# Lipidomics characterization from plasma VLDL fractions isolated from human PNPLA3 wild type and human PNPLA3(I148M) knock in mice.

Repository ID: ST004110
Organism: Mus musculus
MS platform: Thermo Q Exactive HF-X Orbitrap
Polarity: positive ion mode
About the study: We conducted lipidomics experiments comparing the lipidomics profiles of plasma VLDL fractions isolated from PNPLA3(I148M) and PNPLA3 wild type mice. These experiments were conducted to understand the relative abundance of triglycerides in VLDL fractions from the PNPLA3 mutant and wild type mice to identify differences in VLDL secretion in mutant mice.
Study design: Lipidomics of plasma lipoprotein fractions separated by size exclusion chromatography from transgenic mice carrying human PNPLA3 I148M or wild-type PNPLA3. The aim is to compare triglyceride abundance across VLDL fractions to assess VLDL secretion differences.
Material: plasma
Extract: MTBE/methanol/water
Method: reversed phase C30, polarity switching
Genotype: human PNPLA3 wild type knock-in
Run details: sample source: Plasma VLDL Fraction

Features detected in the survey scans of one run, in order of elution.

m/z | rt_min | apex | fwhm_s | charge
801.4952 | 23.10 | 1.7e5 | 9 | -
275.1466 | 23.10 | 1.7e5 | 26 | -
381.3403 | 23.10 | 1.5e5 | 18 | -
390.2980 | 23.12 | 2.8e5 | 145 | -
255.2179 | 23.12 | 1.5e5 | 11 | -
264.1811 | 23.13 | 1.7e5 | 20 | -
286.1341 | 23.13 | 1.4e5 | 18 | -
918.8856 | 23.15 | 2.2e5 | 8 | 1
407.3345 | 23.15 | 1.7e5 | 8 | -
960.8968 | 23.15 | 1.7e5 | 5 | -
215.1390 | 23.15 | 1.2e5 | 5 | -
232.1655 | 23.16 | 1.7e5 | 16 | -
339.2504 | 23.16 | 1.4e5 | 15 | -
238.1914 | 23.16 | 1.3e5 | 8 | -
204.1111 | 23.16 | 1.1e5 | 9 | -
1126.1217 | 23.18 | 1.8e5 | 25 | -
277.2021 | 23.18 | 1.7e5 | 9 | -
455.3775 | 23.19 | 3.1e5 | 241 | -
785.6883 | 23.19 | 2.5e5 | 148 | -
263.1115 | 23.19 | 1.9e5 | 11 | -
477.4783 | 23.19 | 1.6e5 | 11 | -
829.7989 | 23.19 | 1.4e5 | 9 | -
429.3190 | 23.19 | 1.3e5 | 7 | -
444.1862 | 23.19 | 1.2e5 | 8 | -
270.1560 | 23.20 | 1.2e5 | 5 | -
453.3255 | 23.22 | 1.6e5 | 17 | -
354.2851 | 23.22 | 1.5e5 | 10 | -
1071.9403 | 23.22 | 1.3e5 | 8 | -
288.2533 | 23.22 | 1.2e5 | 18 | -
409.3121 | 23.23 | 4.2e5 | 145 | -
965.0367 | 23.23 | 2.0e5 | 19 | -
271.1765 | 23.23 | 1.6e5 | 24 | -
329.1571 | 23.23 | 1.6e5 | 44 | -
740.7023 | 23.23 | 1.5e5 | 21 | -
208.1446 | 23.23 | 1.3e5 | 5 | -
549.4817 | 23.23 | 1.2e5 | 8 | -
546.2855 | 23.25 | 4.1e5 | 235 | 1
892.8698 | 23.25 | 3.8e5 | 9 | 1
229.1048 | 23.25 | 1.7e5 | 45 | -
240.1454 | 23.25 | 1.6e5 | 44 | -
309.2034 | 23.25 | 1.6e5 | 59 | -
329.2447 | 23.25 | 1.5e5 | 17 | -
212.1952 | 23.25 | 1.1e5 | 9 | -
993.0680 | 23.26 | 1.8e5 | 43 | -
1021.0995 | 23.26 | 1.7e5 | 30 | -
313.1983 | 23.26 | 1.6e5 | 17 | -
258.1561 | 23.26 | 1.6e5 | 25 | -
281.1722 | 23.26 | 1.4e5 | 11 | -
447.3448 | 23.26 | 1.2e5 | 16 | -
311.2078 | 23.26 | 1.1e5 | 5 | -
765.7195 | 23.28 | 1.8e5 | 32 | -
735.6380 | 23.28 | 1.7e5 | 30 | -
263.1866 | 23.28 | 1.6e5 | 98 | -
327.2021 | 23.28 | 1.2e5 | 7 | -
1099.0929 | 23.29 | 2.3e5 | 113 | -
378.3210 | 23.29 | 1.9e5 | 10 | -
257.1360 | 23.29 | 1.9e5 | 38 | -
466.3762 | 23.29 | 1.6e5 | 34 | -
283.2243 | 23.31 | 3.5e5 | 147 | -
830.7102 | 23.31 | 1.7e5 | 32 | 1
408.3321 | 23.31 | 1.7e5 | 18 | -
730.6582 | 23.31 | 1.6e5 | 7 | -
252.1811 | 23.31 | 1.6e5 | 37 | -
245.1361 | 23.31 | 1.3e5 | 7 | -
791.6900 | 23.31 | 1.3e5 | 6 | -
407.3348 | 23.32 | 1.9e5 | 17 | -
357.1518 | 23.32 | 1.8e5 | 28 | -
240.1531 | 23.32 | 1.5e5 | 29 | -
205.0749 | 23.32 | 1.2e5 | 18 | -
207.1493 | 23.34 | 2.0e5 | 176 | -
859.7615 | 23.34 | 1.5e5 | 35 | -
218.1081 | 23.34 | 1.4e5 | 25 | -
686.4398 | 23.35 | 2.2e5 | 123 | -
739.7038 | 23.35 | 1.6e5 | 11 | -
224.7806 | 23.35 | 1.6e5 | 14 | -
222.1713 | 23.35 | 1.5e5 | 12 | -
442.3298 | 23.35 | 1.5e5 | 9 | -
213.1710 | 23.35 | 1.4e5 | 9 | -
815.7170 | 23.35 | 1.4e5 | 16 | -
757.6931 | 23.35 | 1.4e5 | 6 | -
270.1559 | 23.35 | 1.2e5 | 7 | -
252.1084 | 23.35 | 1.2e5 | 9 | -
293.1969 | 23.37 | 1.7e5 | 7 | -
341.2299 | 23.37 | 1.5e5 | 46 | -
552.2443 | 23.37 | 1.3e5 | 5 | -
429.3185 | 23.37 | 1.2e5 | 3 | -
204.1241 | 23.38 | 1.5e5 | 13 | -
341.1933 | 23.38 | 1.5e5 | 11 | -
638.6276 | 23.38 | 1.3e5 | 11 | -
212.1588 | 23.38 | 1.2e5 | 9 | -
752.6371 | 23.38 | 1.2e5 | 8 | -
866.8549 | 23.39 | 3.0e5 | 7 | -
249.1329 | 23.39 | 1.6e5 | 47 | -
204.1343 | 23.39 | 1.6e5 | 11 | -
232.1656 | 23.39 | 1.6e5 | 7 | -
430.3646 | 23.39 | 1.5e5 | 10 | -
277.2020 | 23.41 | 1.8e5 | 27 | -
573.9004 | 23.42 | 1.9e5 | 6 | -
496.3848 | 23.42 | 1.9e5 | 27 | -
257.1143 | 23.42 | 1.5e5 | 22 | -
335.9781 | 23.42 | 1.4e5 | 15 | -
252.1452 | 23.42 | 1.4e5 | 10 | -
331.1125 | 23.44 | 4.6e5 | 215 | -
477.4782 | 23.44 | 1.4e5 | 7 | -
1127.1247 | 23.45 | 1.6e5 | 26 | -
257.1724 | 23.45 | 1.5e5 | 13 | -
1021.0986 | 23.45 | 1.3e5 | 4 | -
233.1008 | 23.45 | 1.2e5 | 4 | -
751.6330 | 23.47 | 2.5e5 | 110 | -
453.3982 | 23.47 | 1.6e5 | 29 | -
378.3210 | 23.48 | 1.9e5 | 9 | -
254.1610 | 23.48 | 1.5e5 | 32 | -
1071.9397 | 23.50 | 1.3e5 | 13 | -
337.1601 | 23.53 | 2.0e5 | 49 | -
212.1394 | 23.53 | 1.7e5 | 11 | -
293.2086 | 23.53 | 1.7e5 | 18 | -
310.1125 | 23.53 | 1.2e5 | 8 | -
381.1495 | 23.54 | 3.0e5 | 227 | -
1043.0301 | 23.54 | 1.6e5 | 14 | -
414.2698 | 23.54 | 1.5e5 | 7 | -
293.1970 | 23.54 | 1.5e5 | 13 | -
667.6628 | 23.54 | 1.4e5 | 17 | -
214.2166 | 23.54 | 1.3e5 | 7 | -
213.1710 | 23.55 | 1.3e5 | 6 | -
313.1167 | 23.57 | 3.1e5 | 151 | -
969.8904 | 23.57 | 1.8e5 | 21 | -
263.1115 | 23.57 | 1.4e5 | 6 | -
674.6198 | 23.57 | 1.4e5 | 12 | -
230.1329 | 23.57 | 1.2e5 | 9 | -
787.6878 | 23.58 | 2.3e5 | 85 | -
1126.1214 | 23.58 | 1.8e5 | 16 | -
224.7818 | 23.58 | 1.7e5 | 24 | -
270.1560 | 23.58 | 1.5e5 | 10 | -
249.0959 | 23.58 | 1.4e5 | 11 | -
230.1751 | 23.58 | 1.3e5 | 6 | -
305.1573 | 23.58 | 1.3e5 | 9 | -
301.1262 | 23.60 | 2.1e5 | 144 | -
453.3251 | 23.60 | 1.7e5 | 13 | -
552.2443 | 23.60 | 1.4e5 | 8 | -
226.1552 | 23.60 | 1.1e5 | 7 | -
432.2807 | 23.63 | 1.7e5 | 50 | -
275.1468 | 23.63 | 1.6e5 | 21 | -
689.6434 | 23.63 | 1.5e5 | 11 | -
320.1464 | 23.64 | 1.3e5 | 9 | -
483.2720 | 23.66 | 2.2e5 | 142 | -
332.1488 | 23.66 | 1.7e5 | 6 | -
293.1721 | 23.66 | 1.5e5 | 32 | -
444.1864 | 23.66 | 1.4e5 | 5 | -
243.1704 | 23.66 | 1.3e5 | 6 | -
276.1569 | 23.66 | 1.3e5 | 7 | -
337.1045 | 23.67 | 3.5e5 | 147 | -
281.2335 | 23.67 | 1.6e5 | 72 | -
310.3102 | 23.67 | 1.3e5 | 18 | -
255.1450 | 23.69 | 1.9e5 | 24 | -
549.5384 | 23.69 | 1.5e5 | 6 | -
304.1211 | 23.70 | 2.0e5 | 48 | -
669.6285 | 23.70 | 1.8e5 | 50 | -
278.2689 | 23.70 | 1.8e5 | 64 | -
212.1758 | 23.70 | 1.8e5 | 56 | -
744.6743 | 23.72 | 2.3e5 | 141 | -
668.6179 | 23.72 | 2.0e5 | 19 | -
272.1856 | 23.72 | 1.6e5 | 70 | -
638.6277 | 23.72 | 1.5e5 | 11 | -
361.2330 | 23.72 | 1.5e5 | 14 | -
509.4749 | 23.72 | 1.5e5 | 9 | -
365.1549 | 23.72 | 1.5e5 | 8 | -
269.1225 | 23.72 | 1.2e5 | 6 | -
437.1934 | 23.73 | 2.9e5 | 144 | -
235.1175 | 23.73 | 1.9e5 | 51 | -
343.2342 | 23.73 | 1.2e5 | 12 | -
213.0867 | 23.74 | 2.1e5 | 150 | -
263.1114 | 23.74 | 1.6e5 | 5 | -
335.2188 | 23.74 | 1.5e5 | 23 | -
352.2458 | 23.74 | 1.2e5 | 13 | -
280.2573 | 23.74 | 1.2e5 | 7 | -
224.1501 | 23.76 | 1.5e5 | 7 | -
213.1710 | 23.76 | 1.4e5 | 7 | -
238.1914 | 23.76 | 1.3e5 | 11 | -
496.3848 | 23.77 | 2.1e5 | 51 | -
288.2531 | 23.77 | 1.8e5 | 13 | -
571.4615 | 23.77 | 1.8e5 | 38 | -
743.6781 | 23.77 | 1.5e5 | 11 | -
293.1969 | 23.77 | 1.5e5 | 14 | -
293.2085 | 23.77 | 1.4e5 | 12 | -
216.1594 | 23.77 | 1.1e5 | 5 | -
1021.0992 | 23.79 | 1.5e5 | 17 | -
706.5942 | 23.79 | 1.5e5 | 15 | -
757.6929 | 23.79 | 1.5e5 | 11 | -
229.1913 | 23.79 | 1.3e5 | 10 | -
216.1456 | 23.80 | 1.5e5 | 7 | -
466.3759 | 23.80 | 1.3e5 | 10 | -
240.1531 | 23.82 | 1.8e5 | 9 | -
325.2597 | 23.82 | 1.3e5 | 7 | -
270.1559 | 23.82 | 1.2e5 | 7 | -
206.1330 | 23.82 | 1.1e5 | 7 | -
393.2978 | 23.83 | 1.1e5 | 13 | -
294.1481 | 23.85 | 1.3e5 | 9 | -
288.1301 | 23.86 | 1.7e5 | 18 | -
218.1081 | 23.86 | 1.6e5 | 19 | -
801.4948 | 23.86 | 1.5e5 | 37 | -
